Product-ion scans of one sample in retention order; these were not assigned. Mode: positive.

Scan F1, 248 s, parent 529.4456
105.038;194
110.068;149
143.028;151
164.140;563
165.144;220
175.004;159
183.148;213
189.107;151
247.096;151
251.119;181
288.116;186
303.242;359
313.033;183
321.102;154
330.253;183
343.165;189
345.236;162
345.669;165
386.199;167
402.314;523
430.382;335
455.926;199
487.433;236
488.433;266
509.036;170
513.189;189
515.261;151
529.447;999

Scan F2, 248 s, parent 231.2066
97.031;191
98.096;228
101.959;210
104.959;194
108.048;167
109.103;188
117.096;182
126.971;197
127.032;182
133.100;361
138.129;225
147.136;170
148.050;231
152.068;203
152.141;295
157.100;191
158.929;298
175.096;170
208.204;167
209.197;328
210.183;279
217.210;222
220.200;164
222.199;662
223.194;507
224.203;249
225.187;185
231.207;999

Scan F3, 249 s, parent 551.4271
105.073;125
107.965;125
114.102;170
130.071;191
133.967;118
159.095;132
173.094;170
199.178;198
211.146;120
245.083;166
259.108;120
282.185;141
287.056;184
287.131;141
295.141;136
300.143;125
301.030;132
356.092;148
359.201;118
367.021;125
397.196;118
418.206;141
478.139;118
480.474;154
509.427;225
510.421;132
549.376;166
551.428;999

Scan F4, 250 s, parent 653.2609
102.972;542
127.113;752
140.068;638
164.065;685
173.098;714
209.072;561
246.109;599
278.107;609
282.004;599
301.154;999
311.120;675
328.151;638
334.145;695
354.172;580
379.113;561
389.200;599
393.144;561
423.268;552
451.158;580
459.181;808
485.386;695
489.313;580
493.213;609
532.197;609
539.172;580
610.166;609
622.275;599
625.257;695

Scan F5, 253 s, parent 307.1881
107.088;67
109.065;182
109.100;999
110.066;71
110.103;140
121.105;53
127.007;59
127.112;59
130.999;73
137.056;64
137.103;98
139.005;67
142.013;68
149.013;63
150.123;67
151.073;53
157.018;62
161.992;53
175.068;53
179.032;56
184.070;64
185.106;58
189.017;55
226.009;59
230.060;56
234.924;59
237.116;69
305.152;67

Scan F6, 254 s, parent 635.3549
233.055;149
239.122;199
258.108;165
277.113;168
277.136;134
294.065;146
312.153;144
329.171;999
330.172;271
332.198;165
338.089;134
350.157;156
355.270;149
372.144;139
377.708;137
387.146;134
410.215;156
411.179;137
421.134;146
432.974;149
435.122;187
438.195;160
453.978;153
497.128;151
540.092;175
568.754;144
604.110;151
621.297;158

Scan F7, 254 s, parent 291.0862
191.061;75
203.061;53
218.067;107
221.069;73
246.067;999
247.070;305
274.060;569
275.065;123

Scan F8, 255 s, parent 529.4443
114.106;62
178.090;49
184.114;48
225.121;46
228.079;45
236.152;44
249.197;48
279.158;44
288.225;45
294.066;46
316.185;48
324.900;46
330.065;46
337.212;62
388.171;45
392.222;45
396.154;45
423.236;52
446.121;43
446.281;70
455.179;51
464.714;43
485.354;262
487.436;209
488.435;116
489.443;50
509.132;49
529.447;999

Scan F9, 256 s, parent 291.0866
110.097;72
127.095;73
130.073;86
133.968;65
136.972;72
140.915;85
142.044;71
145.099;90
157.026;74
161.061;63
172.081;98
174.063;84
183.150;133
185.103;73
191.059;106
218.070;99
219.033;76
219.109;60
221.073;60
221.890;63
223.065;65
231.043;65
246.066;999
247.068;314
248.142;74
268.116;65
274.061;500
275.067;227

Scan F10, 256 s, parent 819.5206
107.967;56
187.107;74
188.042;53
220.153;74
230.830;85
257.055;61
278.035;53
330.097;75
339.291;68
354.191;53
448.171;70
481.094;55
507.465;55
528.505;65
529.445;999
530.451;311
530.506;59
531.449;115
531.501;54
534.727;54
551.418;63
570.394;61
608.384;60
702.179;54
741.231;80
767.307;66
779.349;66
782.297;61

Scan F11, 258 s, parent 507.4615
100.077;283
116.064;187
152.036;207
154.121;164
176.033;184
183.153;184
210.197;158
213.054;166
223.074;155
223.110;164
275.155;164
282.267;199
286.019;205
289.056;181
292.906;169
319.225;164
329.089;184
344.047;207
371.173;205
380.329;719
386.152;169
389.916;181
396.217;164
397.144;213
408.374;164
408.397;205
451.285;181
507.461;999

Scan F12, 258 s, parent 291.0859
107.973;177
109.072;165
111.083;171
115.055;162
117.998;199
120.078;189
123.040;168
123.088;199
124.111;192
129.068;177
134.946;168
139.057;229
154.018;174
158.934;174
167.072;174
171.114;162
187.036;165
191.055;168
201.059;183
203.081;189
207.952;165
218.068;177
231.050;186
246.067;999
247.074;260
261.082;162
274.062;474
275.064;348

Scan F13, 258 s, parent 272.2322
98.095;108
100.077;115
105.081;86
110.093;82
112.075;100
114.091;81
120.078;81
127.099;999
132.001;99
135.119;85
142.158;146
147.112;108
149.135;93
156.173;168
156.204;91
165.123;83
171.119;93
182.189;98
183.148;188
196.206;120
197.058;82
197.166;163
199.112;83
206.073;91
213.156;147
221.961;87
224.204;116
262.151;86

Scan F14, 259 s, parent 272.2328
92.080;94
98.100;71
105.069;76
127.098;999
133.098;131
142.159;77
152.104;72
161.097;87
167.118;133
168.120;77
171.146;102
178.130;77
183.150;190
195.116;103
195.156;77
196.203;72
197.044;72
197.162;128
202.098;81
202.159;150
203.141;78
208.182;80
215.150;76
222.186;76
224.204;89
232.190;85
251.208;72
260.131;82

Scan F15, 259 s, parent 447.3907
107.088;94
113.050;105
155.012;96
160.116;101
183.148;101
187.031;98
206.985;96
210.187;122
213.123;139
224.175;185
227.066;106
232.933;125
237.162;113
238.220;108
243.136;106
260.092;96
271.165;99
282.054;120
282.131;99
300.130;106
303.127;103
304.170;111
317.099;105
317.209;99
365.669;101
391.144;94
431.195;105
447.394;999

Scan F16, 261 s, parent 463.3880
130.062;193
141.087;165
146.054;190
153.034;173
156.025;148
184.130;173
193.124;151
196.111;159
204.058;165
207.034;148
236.195;162
242.807;148
247.096;156
277.056;173
310.973;173
319.015;154
324.954;151
327.067;167
381.671;154
393.977;184
399.205;195
419.432;193
434.155;184
445.373;673
445.503;187
446.385;204
460.262;165
463.386;999

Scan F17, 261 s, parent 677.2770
140.068;159
179.141;206
234.068;182
244.065;188
257.125;173
300.164;162
316.100;167
329.158;167
341.109;285
342.118;261
364.110;170
368.253;182
369.193;238
372.117;197
373.138;999
373.219;182
374.148;350
396.189;197
415.208;229
439.737;167
441.534;182
493.756;197
513.162;165
518.216;170
550.651;167
551.151;170
581.339;162
675.272;191

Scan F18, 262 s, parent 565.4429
115.099;163
163.121;139
169.136;124
207.097;137
213.074;145
227.054;134
275.115;134
285.057;139
288.190;132
302.088;121
308.979;134
313.191;132
321.184;145
322.115;137
326.164;119
334.156;124
368.265;191
386.175;147
414.069;165
414.442;132
419.204;178
424.465;150
425.260;163
519.004;150
523.439;147
556.284;157
563.305;126
565.440;999

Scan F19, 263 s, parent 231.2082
103.011;220
105.069;174
117.074;186
118.084;183
128.032;208
136.114;159
138.129;183
146.059;177
149.064;199
157.990;223
160.045;202
160.922;177
171.020;192
172.089;174
185.122;162
187.050;199
195.071;220
195.187;183
196.171;156
197.041;174
209.194;574
212.197;195
217.189;220
218.200;189
222.204;440
223.186;660
224.200;272
231.208;999

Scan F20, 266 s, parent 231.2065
97.066;46
101.069;43
109.974;44
113.994;48
126.036;43
135.052;48
139.007;45
141.069;45
145.053;48
145.130;45
149.125;45
152.041;51
161.069;43
163.040;46
178.157;52
182.174;43
188.175;49
202.169;56
206.190;63
209.197;87
210.185;53
217.215;56
220.205;61
222.201;136
222.223;67
223.200;44
224.202;158
231.207;999

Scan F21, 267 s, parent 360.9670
96.084;131
162.005;150
164.030;138
170.150;142
184.975;269
188.023;208
190.026;292
199.986;208
210.991;140
212.029;146
221.988;509
222.994;999
224.991;904
225.995;247
226.982;230
231.151;150
238.916;133
239.017;146
277.894;271
301.911;251
303.910;253
305.908;443
310.173;148
315.156;140
338.086;155
343.942;157
358.973;228
360.969;601

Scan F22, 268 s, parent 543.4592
126.100;43
186.106;49
194.935;43
210.130;47
228.003;43
242.070;42
274.146;41
313.967;42
331.064;43
347.210;42
365.242;42
375.083;59
386.473;49
390.399;52
404.498;43
420.064;42
434.122;42
442.486;47
461.480;43
480.322;41
480.471;40
501.452;201
502.119;42
502.460;107
508.332;45
519.335;47
541.262;74
543.462;999

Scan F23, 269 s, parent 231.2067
97.066;81
103.057;77
111.045;86
135.059;78
136.920;96
140.066;72
140.120;86
143.016;77
149.130;79
158.934;72
159.962;71
166.134;140
167.056;77
167.077;82
167.149;82
171.113;79
174.155;81
180.148;130
181.125;92
194.157;81
208.199;141
209.195;166
210.199;76
213.100;87
221.140;79
222.172;184
222.201;89
231.208;999

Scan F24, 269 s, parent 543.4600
110.068;34
135.119;37
150.965;34
202.104;34
245.037;39
264.104;40
274.142;40
279.094;37
290.089;42
296.229;36
334.028;44
345.170;38
361.101;38
371.192;40
373.070;35
377.983;37
382.107;35
383.182;41
424.465;65
424.965;37
425.183;34
427.188;34
480.495;37
482.282;41
501.450;218
507.695;38
541.265;122
543.462;999

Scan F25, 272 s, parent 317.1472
98.977;207
107.074;171
126.092;196
132.053;196
134.057;169
152.073;166
153.070;449
155.111;177
166.075;180
179.086;166
184.114;166
185.064;204
188.108;166
193.090;163
199.027;182
200.098;196
201.135;329
202.090;191
205.106;188
211.109;163
223.107;169
229.132;999
230.128;193
257.128;395
258.136;270
264.906;182
271.143;272
272.152;351

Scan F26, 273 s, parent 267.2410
95.086;286
98.105;176
101.033;151
105.077;233
109.065;173
109.102;148
113.943;151
124.995;153
125.055;161
127.098;999
129.068;256
131.088;226
132.079;148
141.074;148
142.158;271
157.100;156
179.085;201
180.101;166
183.146;226
185.027;158
193.101;233
204.178;181
205.077;161
209.084;153
216.050;153
221.133;171
238.181;161
246.962;163

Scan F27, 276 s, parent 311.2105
105.071;61
107.053;61
115.961;62
117.066;56
121.068;79
121.105;67
130.071;57
143.004;79
163.027;71
165.069;63
173.132;59
181.091;238
194.096;999
195.100;188
196.008;65
196.111;312
209.076;115
210.161;64
210.199;61
217.014;67
224.107;979
225.037;84
225.110;224
229.080;59
234.159;57
252.234;63
264.139;60
296.292;136

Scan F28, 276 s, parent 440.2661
296.294;999
297.298;128
298.296;59
342.299;343
343.302;78

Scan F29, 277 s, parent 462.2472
98.973;141
143.085;141
163.147;160
166.135;246
180.150;350
197.171;172
221.162;429
222.174;172
223.168;151
236.201;190
238.189;999
239.195;155
240.055;153
271.106;148
297.148;172
341.898;144
343.113;144
354.925;158
359.141;225
364.280;521
365.291;329
369.206;211
375.206;179
382.292;167
384.331;165
387.220;146
401.141;209
429.107;146

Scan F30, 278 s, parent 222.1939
95.100;708
98.977;734
119.120;847
123.116;721
130.997;708
132.044;898
134.946;771
136.042;784
145.101;809
146.885;708
149.028;670
154.933;822
157.026;885
163.088;948
166.132;696
173.127;746
178.114;670
185.014;683
189.009;822
189.064;809
190.097;797
193.158;835
196.137;835
203.180;696
210.185;771
211.161;708
215.194;721
217.979;999

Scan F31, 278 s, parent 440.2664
116.053;86
130.974;91
133.112;86
149.018;95
167.072;95
173.132;140
186.014;82
223.086;85
234.162;89
239.075;88
249.109;83
255.122;101
258.084;89
267.113;94
283.112;83
293.124;86
296.294;999
296.332;94
297.296;136
308.385;86
316.660;88
318.135;86
320.129;85
331.179;113
342.300;210
344.302;85
349.163;83
415.038;94

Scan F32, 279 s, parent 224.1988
97.966;258
101.952;479
107.053;244
119.120;276
126.033;258
126.125;312
127.007;240
135.082;258
140.108;249
141.038;362
149.013;330
152.060;253
153.130;289
159.055;384
165.051;285
166.062;267
167.092;307
170.092;289
175.091;321
181.099;289
184.097;312
185.057;244
194.152;244
197.085;262
201.186;303
210.199;294
211.164;253
224.202;999

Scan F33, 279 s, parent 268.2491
97.996;169
99.046;141
99.106;179
110.097;126
112.988;129
118.977;134
127.099;999
128.106;145
128.995;165
142.151;136
145.104;131
156.176;148
157.016;162
169.095;141
172.110;141
174.983;129
183.147;412
184.151;150
191.161;176
193.105;126
195.085;126
196.028;155
199.172;138
200.205;131
205.098;157
205.180;157
224.201;129
253.051;143

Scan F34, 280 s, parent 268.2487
98.095;128
99.086;79
100.077;93
105.089;94
127.032;89
127.099;999
128.099;89
136.014;81
140.044;83
142.034;75
156.179;140
157.175;70
165.996;85
167.000;86
168.187;77
170.074;77
172.931;83
180.008;70
183.150;235
184.097;95
192.066;75
196.202;103
197.162;169
198.174;80
210.186;75
215.048;89
246.112;86
265.084;87

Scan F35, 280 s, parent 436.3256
107.057;173
107.086;213
125.061;204
149.127;204
150.069;166
166.042;197
170.079;166
174.071;182
186.932;237
194.102;222
195.065;176
201.056;176
211.109;179
232.044;176
239.066;170
244.177;210
283.138;176
293.134;188
296.294;216
306.378;166
311.109;170
337.226;182
348.119;173
375.090;176
390.249;182
403.219;197
434.325;173
436.329;999

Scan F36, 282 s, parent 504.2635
110.072;39
117.067;45
130.048;55
142.937;40
149.094;43
155.054;40
163.075;43
164.065;49
168.177;47
169.097;43
169.115;55
184.037;49
189.085;47
217.128;43
290.116;51
349.293;39
359.238;46
385.205;58
388.254;52
417.022;43
421.264;39
423.337;42
483.361;42
486.256;109
487.248;60
490.259;46
502.305;42
504.263;999

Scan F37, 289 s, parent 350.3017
95.086;148
99.086;136
105.069;300
115.057;134
121.061;134
125.090;134
131.085;210
135.115;157
136.927;145
147.083;267
147.112;236
154.933;145
160.080;136
171.075;143
195.085;145
196.117;141
201.126;141
220.212;155
226.135;157
232.084;174
239.100;138
314.275;155
315.185;191
331.817;191
332.293;999
333.203;143
333.298;370
350.305;181

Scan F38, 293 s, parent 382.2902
111.081;142
112.112;125
133.061;125
133.100;142
149.062;142
160.078;120
161.091;120
164.078;120
170.060;999
181.092;165
186.965;133
198.190;125
202.161;138
205.902;125
206.991;120
207.011;219
223.181;133
224.106;210
225.088;200
249.083;183
260.143;122
262.044;133
268.178;140
275.052;122
280.222;127
312.295;193
313.283;142
331.078;168

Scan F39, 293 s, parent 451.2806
121.041;401
133.050;490
160.078;382
170.060;802
197.090;617
201.163;420
219.138;382
221.060;999
249.140;674
249.916;388
250.175;566
285.786;414
291.205;420
302.699;458
302.821;477
309.665;445
328.710;388
341.743;452
364.132;401
373.265;382
394.736;382
411.189;554
417.734;414
426.251;795
435.264;458
435.732;496
449.207;674
449.281;528

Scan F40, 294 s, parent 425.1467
170.060;294
171.061;84
224.067;999
225.070;139
242.078;89
258.043;53

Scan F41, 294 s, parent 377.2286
98.973;147
135.117;161
138.033;152
139.076;144
143.070;152
146.071;166
149.061;169
170.060;999
171.062;158
184.959;192
184.992;166
185.049;158
188.986;178
205.054;158
206.999;161
208.072;169
217.028;192
219.100;178
220.017;150
229.004;150
240.033;166
262.247;161
263.114;183
312.286;164
324.294;172
350.317;150
375.213;155
377.233;754

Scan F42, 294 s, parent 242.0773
115.054;999
116.057;150
141.071;56
142.067;261
143.052;54
145.051;70
157.098;66
165.993;115
167.082;67
170.058;971
171.064;108
172.059;55
176.040;73
181.061;55
183.059;61
184.011;55
190.234;57
193.027;66
198.036;65
203.019;56
208.006;337
209.008;58
216.026;78
220.032;69
225.043;69
226.017;169
227.021;55
239.997;134

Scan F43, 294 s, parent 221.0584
115.054;352
116.057;112
117.073;210
129.071;86
131.085;83
135.075;78
141.060;104
142.066;373
147.020;100
147.078;88
149.057;83
155.089;79
157.110;102
159.106;81
161.051;117
166.001;81
170.058;999
171.059;90
172.060;86
174.142;81
178.906;86
179.000;81
194.094;78
203.005;76
208.007;349
209.005;102
218.026;76
219.141;83

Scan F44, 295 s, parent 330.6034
117.072;116
121.087;125
143.049;100
145.063;107
149.037;127
169.100;107
170.059;999
171.065;120
173.056;115
177.090;134
178.109;118
202.086;120
203.087;116
211.132;124
226.020;115
228.029;129
228.051;113
240.035;322
244.027;190
253.053;134
256.073;115
258.040;772
259.044;129
276.054;263
277.051;102
289.211;104
290.036;106
315.209;100

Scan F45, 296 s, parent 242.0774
113.044;113
115.054;655
116.055;93
119.081;216
120.956;99
124.048;93
128.066;97
142.064;241
143.052;105
144.077;87
146.086;95
152.068;97
153.078;115
156.951;140
167.020;109
170.060;999
171.068;125
172.060;127
172.141;79
191.039;152
201.042;83
202.017;111
208.005;214
209.009;117
211.054;127
215.022;87
220.744;83
226.015;103

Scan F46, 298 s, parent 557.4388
130.063;248
164.145;635
191.111;160
200.083;143
215.109;151
243.173;177
265.191;170
301.189;139
306.041;148
309.046;143
319.076;141
338.278;199
345.074;153
355.128;158
366.186;177
408.310;214
435.134;153
460.519;158
474.295;158
494.172;139
499.264;182
507.220;151
515.438;289
516.425;250
524.258;139
544.746;170
554.371;139
557.442;999

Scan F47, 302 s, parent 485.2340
113.065;30
114.064;28
120.080;30
121.105;35
136.086;28
139.038;30
174.047;31
175.096;30
182.115;45
199.147;36
202.039;33
209.069;50
209.095;28
215.109;29
221.078;29
232.044;30
251.031;29
251.104;38
264.107;33
265.039;28
266.044;33
284.070;32
295.124;76
333.132;29
338.316;28
400.194;30
455.382;36
485.237;999

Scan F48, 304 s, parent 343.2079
94.076;46
95.053;43
109.101;68
110.105;35
114.873;44
121.103;37
129.074;43
131.087;34
138.017;34
142.078;47
143.082;35
147.081;55
157.066;34
159.077;38
170.157;41
176.038;38
176.075;40
190.011;43
195.114;38
199.093;52
240.231;431
245.098;36
247.062;55
259.027;35
265.029;40
317.138;35
328.275;36
343.209;999

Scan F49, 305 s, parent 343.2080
93.073;24
108.062;30
112.087;24
121.061;24
129.067;25
130.051;27
133.101;33
143.049;24
143.084;35
146.075;22
149.028;23
155.086;25
159.052;22
167.085;22
170.997;27
179.090;22
184.121;22
186.998;24
190.995;25
199.094;60
240.230;150
241.242;55
256.204;30
285.117;29
315.177;29
323.145;25
324.122;22
343.209;999

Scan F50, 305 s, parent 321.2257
105.067;120
107.051;280
119.057;122
121.061;124
129.086;113
130.994;107
131.085;109
135.963;133
137.060;133
141.068;120
142.070;146
159.082;120
168.092;109
171.137;999
173.041;115
182.959;155
183.051;124
196.206;120
198.059;118
220.106;115
243.035;140
255.027;135
273.059;146
274.037;111
279.254;115
291.963;120
304.240;111
319.072;131

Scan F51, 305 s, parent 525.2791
152.107;129
155.109;125
156.012;138
158.982;129
171.075;133
171.114;125
184.072;150
245.135;125
251.160;127
265.159;148
284.197;133
291.096;135
337.010;135
344.032;129
350.112;152
354.918;146
365.216;142
367.282;279
369.277;129
389.251;129
393.198;155
408.721;133
439.224;127
465.267;142
505.370;127
515.803;131
523.283;127
525.283;999

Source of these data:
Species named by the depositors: Scleractinia
Acquired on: maXis
Preparation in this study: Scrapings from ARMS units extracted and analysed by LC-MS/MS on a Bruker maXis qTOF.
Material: ARMS unit scrapings
Method: maXis qTOF LC-MS
Setting: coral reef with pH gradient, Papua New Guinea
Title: Papua New Guinea pH gradient ARMS
